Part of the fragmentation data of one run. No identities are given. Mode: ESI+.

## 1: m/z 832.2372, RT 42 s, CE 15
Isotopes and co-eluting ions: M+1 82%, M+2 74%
-----
m/z:832.240, I:151
m/z:417.033, I:55
m/z:415.037, I:95
m/z:401.981, I:55
m/z:400.984, I:50
m/z:357.067, I:170
m/z:356.072, I:177
m/z:356.064, I:72
m/z:355.069, I:999
m/z:342.016, I:64
m/z:341.017, I:265
m/z:326.967, I:54
m/z:283.046, I:155
m/z:282.052, I:176
m/z:281.055, I:365
m/z:281.048, I:397
m/z:267.998, I:58
m/z:266.999, I:413
m/z:222.087, I:51
m/z:221.084, I:335
m/z:207.032, I:200
m/z:147.066, I:139
-----

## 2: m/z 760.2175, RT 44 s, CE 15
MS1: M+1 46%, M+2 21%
-----
m/z:760.224, I:105
m/z:760.210, I:192
m/z:505.101, I:116
m/z:416.036, I:106
m/z:355.067, I:130
m/z:343.013, I:225
m/z:342.018, I:223
m/z:341.017, I:373
m/z:327.964, I:106
m/z:326.964, I:147
m/z:286.700, I:101
m/z:283.049, I:332
m/z:282.055, I:343
m/z:282.046, I:261
m/z:281.051, I:999
m/z:266.997, I:191
m/z:222.084, I:157
m/z:221.086, I:358
m/z:207.032, I:315
m/z:149.061, I:135
m/z:147.068, I:139
m/z:147.064, I:227
-----

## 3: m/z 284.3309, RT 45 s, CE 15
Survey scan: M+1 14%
-----
m/z:284.335, I:336
m/z:284.330, I:999
m/z:271.195, I:34
m/z:269.912, I:38
m/z:268.005, I:32
m/z:267.017, I:37
m/z:267.000, I:25
m/z:258.109, I:40
m/z:252.943, I:23
m/z:250.965, I:49
m/z:243.183, I:34
m/z:234.135, I:30
m/z:229.831, I:35
m/z:229.097, I:31
m/z:204.997, I:23
m/z:204.987, I:55
m/z:203.159, I:24
m/z:192.978, I:29
m/z:167.082, I:24
m/z:152.107, I:24
m/z:127.988, I:31
m/z:123.085, I:36
-----

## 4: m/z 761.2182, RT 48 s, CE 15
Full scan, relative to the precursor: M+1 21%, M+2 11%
-----
m/z:736.761, I:158
m/z:693.796, I:176
m/z:506.098, I:156
m/z:505.102, I:203
m/z:430.079, I:156
m/z:417.032, I:345
m/z:416.038, I:169
m/z:357.062, I:185
m/z:356.071, I:209
m/z:355.068, I:379
m/z:343.013, I:566
m/z:342.015, I:272
m/z:341.018, I:366
m/z:326.965, I:171
m/z:283.051, I:999
m/z:283.045, I:434
m/z:282.057, I:403
m/z:282.048, I:540
m/z:281.047, I:717
m/z:222.087, I:304
m/z:221.085, I:405
m/z:147.067, I:425
-----

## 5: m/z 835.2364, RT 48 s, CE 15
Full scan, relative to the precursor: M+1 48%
-----
m/z:835.226, I:278
m/z:563.511, I:132
m/z:417.031, I:142
m/z:358.068, I:274
m/z:357.068, I:481
m/z:356.070, I:999
m/z:355.069, I:508
m/z:342.015, I:191
m/z:329.962, I:147
m/z:283.047, I:274
m/z:282.048, I:443
m/z:281.052, I:451
m/z:268.998, I:383
m/z:266.995, I:157
m/z:248.127, I:311
m/z:223.082, I:129
m/z:222.087, I:288
m/z:221.083, I:560
m/z:207.035, I:187
m/z:207.028, I:135
m/z:147.067, I:285
m/z:112.896, I:183
-----

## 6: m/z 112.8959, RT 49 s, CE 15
-----
m/z:108.093, I:999
-----

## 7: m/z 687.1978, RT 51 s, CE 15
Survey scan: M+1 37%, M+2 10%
-----
m/z:432.088, I:365
m/z:431.087, I:655
m/z:430.093, I:208
m/z:429.086, I:222
m/z:403.989, I:168
m/z:357.069, I:363
m/z:356.070, I:356
m/z:344.011, I:280
m/z:343.018, I:999
m/z:342.020, I:364
m/z:341.017, I:441
m/z:283.048, I:178
m/z:282.050, I:147
m/z:268.997, I:313
m/z:267.999, I:155
m/z:221.087, I:409
m/z:209.031, I:322
m/z:207.032, I:465
m/z:149.047, I:175
m/z:148.068, I:170
m/z:147.066, I:441
m/z:112.896, I:154
-----

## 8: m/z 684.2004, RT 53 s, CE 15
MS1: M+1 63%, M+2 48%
-----
m/z:684.208, I:77
m/z:684.194, I:80
m/z:431.089, I:118
m/z:430.085, I:155
m/z:429.087, I:553
m/z:357.067, I:64
m/z:356.070, I:113
m/z:355.069, I:282
m/z:343.014, I:190
m/z:342.018, I:385
m/z:341.017, I:999
m/z:324.987, I:82
m/z:281.054, I:148
m/z:281.048, I:276
m/z:269.002, I:91
m/z:268.003, I:85
m/z:266.998, I:280
m/z:222.086, I:83
m/z:221.085, I:406
m/z:207.033, I:384
m/z:149.045, I:71
m/z:147.066, I:224
-----

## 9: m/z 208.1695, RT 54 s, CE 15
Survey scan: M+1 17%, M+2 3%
-----
m/z:208.170, I:999
m/z:194.154, I:42
m/z:193.166, I:33
m/z:193.144, I:464
m/z:192.144, I:188
m/z:192.138, I:811
m/z:179.128, I:37
m/z:178.123, I:303
m/z:178.118, I:102
m/z:177.115, I:79
m/z:176.106, I:287
m/z:165.112, I:50
m/z:163.104, I:35
m/z:163.097, I:48
m/z:163.092, I:34
m/z:162.090, I:200
m/z:152.107, I:35
m/z:151.099, I:31
m/z:149.081, I:70
m/z:148.076, I:53
m/z:123.093, I:58
m/z:123.066, I:60
-----

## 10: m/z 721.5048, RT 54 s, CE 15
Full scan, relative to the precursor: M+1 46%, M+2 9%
-----
m/z:639.602, I:299
m/z:624.190, I:278
m/z:592.320, I:433
m/z:583.757, I:309
m/z:527.996, I:309
m/z:490.721, I:381
m/z:490.274, I:309
m/z:476.853, I:288
m/z:469.101, I:340
m/z:426.301, I:350
m/z:415.040, I:361
m/z:368.277, I:299
m/z:365.148, I:587
m/z:340.897, I:299
m/z:298.762, I:999
m/z:247.200, I:381
m/z:212.847, I:350
m/z:196.888, I:392
m/z:155.077, I:350
m/z:154.089, I:287
m/z:113.033, I:319
m/z:112.899, I:412
-----

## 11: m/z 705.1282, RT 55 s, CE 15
-----
m/z:705.133, I:375
m/z:705.118, I:279
m/z:694.305, I:58
m/z:681.961, I:58
m/z:569.309, I:57
m/z:534.949, I:54
m/z:518.394, I:60
m/z:500.269, I:71
m/z:499.157, I:63
m/z:420.227, I:55
m/z:415.260, I:58
m/z:411.786, I:55
m/z:409.942, I:62
m/z:406.780, I:55
m/z:389.232, I:75
m/z:302.158, I:62
m/z:294.871, I:999
m/z:281.742, I:70
m/z:225.898, I:76
m/z:114.893, I:88
m/z:112.901, I:67
m/z:112.896, I:220
-----

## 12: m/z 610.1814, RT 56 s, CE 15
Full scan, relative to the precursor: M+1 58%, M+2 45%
-----
m/z:610.179, I:55
m/z:402.984, I:85
m/z:401.982, I:125
m/z:400.984, I:347
m/z:357.068, I:69
m/z:356.073, I:260
m/z:355.068, I:999
m/z:326.965, I:79
m/z:285.011, I:52
m/z:283.054, I:80
m/z:282.050, I:155
m/z:281.050, I:500
m/z:268.994, I:73
m/z:267.998, I:130
m/z:266.999, I:807
m/z:265.019, I:71
m/z:222.090, I:60
m/z:222.084, I:74
m/z:222.079, I:60
m/z:221.085, I:552
m/z:207.031, I:65
m/z:147.066, I:299
-----

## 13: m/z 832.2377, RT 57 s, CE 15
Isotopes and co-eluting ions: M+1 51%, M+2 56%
-----
m/z:832.236, I:154
m/z:430.087, I:63
m/z:429.095, I:74
m/z:417.036, I:75
m/z:400.984, I:75
m/z:357.066, I:219
m/z:356.074, I:177
m/z:356.065, I:146
m/z:355.070, I:999
m/z:342.019, I:70
m/z:341.018, I:152
m/z:341.010, I:93
m/z:326.968, I:100
m/z:282.049, I:114
m/z:281.052, I:799
m/z:267.997, I:136
m/z:266.999, I:365
m/z:222.087, I:88
m/z:221.088, I:136
m/z:221.083, I:337
m/z:207.032, I:234
m/z:147.066, I:318
-----

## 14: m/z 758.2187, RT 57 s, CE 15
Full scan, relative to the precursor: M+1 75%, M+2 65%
-----
m/z:758.220, I:72
m/z:504.110, I:52
m/z:503.110, I:118
m/z:429.088, I:128
m/z:415.042, I:111
m/z:415.029, I:109
m/z:355.072, I:130
m/z:343.014, I:70
m/z:342.017, I:172
m/z:341.017, I:582
m/z:326.965, I:173
m/z:283.046, I:93
m/z:282.051, I:219
m/z:281.051, I:999
m/z:267.997, I:45
m/z:266.997, I:125
m/z:222.085, I:56
m/z:221.086, I:318
m/z:221.080, I:116
m/z:208.033, I:47
m/z:207.033, I:230
m/z:147.066, I:269
-----

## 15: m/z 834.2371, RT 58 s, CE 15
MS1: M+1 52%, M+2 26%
-----
m/z:834.245, I:126
m/z:834.229, I:111
m/z:417.041, I:116
m/z:416.036, I:159
m/z:357.071, I:290
m/z:357.063, I:294
m/z:356.068, I:655
m/z:355.069, I:999
m/z:341.024, I:117
m/z:341.013, I:109
m/z:326.967, I:134
m/z:283.049, I:197
m/z:282.051, I:287
m/z:281.050, I:810
m/z:273.203, I:157
m/z:268.994, I:169
m/z:267.997, I:256
m/z:266.998, I:310
m/z:222.085, I:242
m/z:221.084, I:584
m/z:207.032, I:179
m/z:147.066, I:401
-----

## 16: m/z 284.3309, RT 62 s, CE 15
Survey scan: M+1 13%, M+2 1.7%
-----
m/z:284.333, I:999
m/z:277.905, I:50
m/z:253.969, I:48
m/z:252.949, I:48
m/z:250.966, I:75
m/z:244.920, I:79
m/z:240.233, I:69
m/z:204.870, I:48
m/z:199.148, I:48
m/z:194.061, I:51
m/z:187.133, I:51
m/z:184.091, I:44
m/z:180.945, I:62
m/z:179.084, I:46
m/z:157.103, I:62
m/z:155.067, I:41
m/z:154.078, I:69
m/z:152.070, I:67
m/z:132.083, I:60
m/z:127.123, I:51
m/z:112.896, I:94
m/z:105.073, I:51
-----

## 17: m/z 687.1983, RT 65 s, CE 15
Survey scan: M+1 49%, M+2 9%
-----
m/z:687.200, I:287
m/z:540.471, I:206
m/z:432.084, I:319
m/z:431.086, I:999
m/z:430.092, I:247
m/z:429.089, I:193
m/z:429.079, I:226
m/z:401.985, I:265
m/z:357.064, I:281
m/z:345.018, I:196
m/z:344.017, I:334
m/z:343.018, I:905
m/z:342.020, I:444
m/z:341.020, I:595
m/z:267.003, I:253
m/z:223.081, I:383
m/z:222.090, I:239
m/z:221.082, I:590
m/z:208.029, I:221
m/z:207.032, I:420
m/z:193.035, I:265
m/z:147.065, I:371
-----

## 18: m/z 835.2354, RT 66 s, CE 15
-----
m/z:835.226, I:346
m/z:429.088, I:263
m/z:402.981, I:197
m/z:358.067, I:440
m/z:357.069, I:833
m/z:356.074, I:360
m/z:355.067, I:999
m/z:343.014, I:227
m/z:341.017, I:259
m/z:284.049, I:402
m/z:283.049, I:729
m/z:282.052, I:796
m/z:281.055, I:543
m/z:281.047, I:561
m/z:268.999, I:570
m/z:266.999, I:646
m/z:223.082, I:406
m/z:222.092, I:184
m/z:222.083, I:276
m/z:221.086, I:372
m/z:221.080, I:380
m/z:149.065, I:187
-----

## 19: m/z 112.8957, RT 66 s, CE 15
-----
m/z:106.976, I:999
-----

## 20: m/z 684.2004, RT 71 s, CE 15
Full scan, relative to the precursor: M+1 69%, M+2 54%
-----
m/z:684.200, I:213
m/z:431.088, I:102
m/z:431.078, I:90
m/z:430.086, I:220
m/z:429.089, I:485
m/z:402.981, I:58
m/z:400.980, I:165
m/z:356.075, I:77
m/z:356.066, I:98
m/z:355.070, I:434
m/z:343.013, I:223
m/z:342.016, I:385
m/z:341.018, I:999
m/z:324.983, I:92
m/z:281.050, I:237
m/z:266.999, I:323
m/z:222.084, I:66
m/z:221.085, I:414
m/z:208.034, I:77
m/z:207.032, I:410
m/z:149.046, I:69
m/z:147.064, I:175
-----

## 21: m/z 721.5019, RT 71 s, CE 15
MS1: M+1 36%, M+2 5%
-----
m/z:675.580, I:565
m/z:617.907, I:671
m/z:603.705, I:605
m/z:583.451, I:381
m/z:536.658, I:500
m/z:494.743, I:473
m/z:472.054, I:408
m/z:418.767, I:394
m/z:298.201, I:434
m/z:260.848, I:526
m/z:254.828, I:421
m/z:221.089, I:473
m/z:202.104, I:999
m/z:176.870, I:408
m/z:174.131, I:763
m/z:168.140, I:408
m/z:140.070, I:605
m/z:139.919, I:447
m/z:127.112, I:392
m/z:112.899, I:791
m/z:112.894, I:488
m/z:109.101, I:539
-----

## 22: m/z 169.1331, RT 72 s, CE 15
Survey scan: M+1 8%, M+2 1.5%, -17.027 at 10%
-----
m/z:169.130, I:659
m/z:141.069, I:555
m/z:137.073, I:500
m/z:128.061, I:500
m/z:105.047, I:999
-----

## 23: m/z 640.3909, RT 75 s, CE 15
-----
m/z:640.387, I:332
m/z:584.247, I:337
m/z:583.246, I:999
m/z:582.243, I:238
m/z:533.324, I:104
m/z:528.190, I:168
m/z:527.185, I:460
m/z:526.181, I:164
m/z:471.113, I:82
m/z:395.086, I:82
m/z:394.088, I:100
m/z:392.243, I:120
m/z:339.029, I:284
m/z:338.024, I:252
m/z:337.022, I:305
m/z:283.263, I:91
m/z:239.046, I:80
m/z:216.123, I:427
m/z:202.108, I:230
m/z:159.064, I:193
m/z:147.116, I:112
m/z:115.111, I:188
-----

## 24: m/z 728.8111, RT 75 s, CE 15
-----
m/z:728.813, I:341
m/z:702.555, I:134
m/z:695.777, I:115
m/z:689.452, I:78
m/z:687.457, I:136
m/z:687.438, I:783
m/z:686.438, I:999
m/z:686.411, I:77
m/z:685.446, I:159
m/z:661.367, I:85
m/z:624.910, I:95
m/z:568.378, I:115
m/z:552.206, I:109
m/z:460.250, I:73
m/z:281.118, I:73
m/z:216.118, I:86
m/z:202.111, I:78
m/z:202.104, I:113
m/z:163.111, I:90
m/z:159.066, I:172
m/z:147.081, I:73
m/z:117.072, I:83
-----

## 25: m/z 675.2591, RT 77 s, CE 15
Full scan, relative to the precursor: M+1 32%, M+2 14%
-----
m/z:675.259, I:999
m/z:657.390, I:12
m/z:637.311, I:26
m/z:637.297, I:16
m/z:581.238, I:28
m/z:525.178, I:27
m/z:514.252, I:21
m/z:513.246, I:101
m/z:513.234, I:26
m/z:469.122, I:14
m/z:409.175, I:10
m/z:305.169, I:13
m/z:304.165, I:51
m/z:211.092, I:33
m/z:210.087, I:322
m/z:182.056, I:14
m/z:165.048, I:98
m/z:127.050, I:101
-----

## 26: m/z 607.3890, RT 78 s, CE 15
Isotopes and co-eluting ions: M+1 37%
-----
m/z:607.383, I:103
m/z:552.327, I:160
m/z:551.325, I:387
m/z:496.274, I:165
m/z:496.266, I:292
m/z:495.266, I:999
m/z:440.209, I:148
m/z:440.199, I:84
m/z:439.209, I:215
m/z:439.199, I:357
m/z:400.981, I:108
m/z:384.149, I:115
m/z:384.138, I:91
m/z:383.139, I:507
m/z:356.075, I:78
m/z:355.068, I:545
m/z:328.080, I:148
m/z:327.078, I:642
m/z:326.966, I:81
m/z:281.052, I:303
m/z:266.999, I:550
m/z:221.085, I:133
-----

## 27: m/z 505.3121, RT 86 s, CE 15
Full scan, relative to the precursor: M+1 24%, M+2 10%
-----
m/z:505.312, I:999
-----

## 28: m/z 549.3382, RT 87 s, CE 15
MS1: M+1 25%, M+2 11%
-----
m/z:549.338, I:999
-----

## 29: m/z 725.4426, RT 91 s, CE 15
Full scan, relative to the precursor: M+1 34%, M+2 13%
-----
m/z:725.514, I:9
m/z:725.442, I:999
m/z:724.512, I:5
-----

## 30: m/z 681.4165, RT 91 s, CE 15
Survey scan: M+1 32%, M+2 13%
-----
m/z:681.416, I:999
m/z:429.093, I:13
m/z:429.085, I:21
m/z:355.068, I:13
m/z:342.022, I:7
m/z:341.017, I:54
m/z:324.988, I:7
m/z:281.057, I:6
m/z:281.048, I:7
m/z:267.003, I:8
m/z:266.997, I:12
m/z:221.084, I:18
m/z:207.033, I:15
m/z:147.066, I:13
-----

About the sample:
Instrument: Waters SYNAPT G2-S
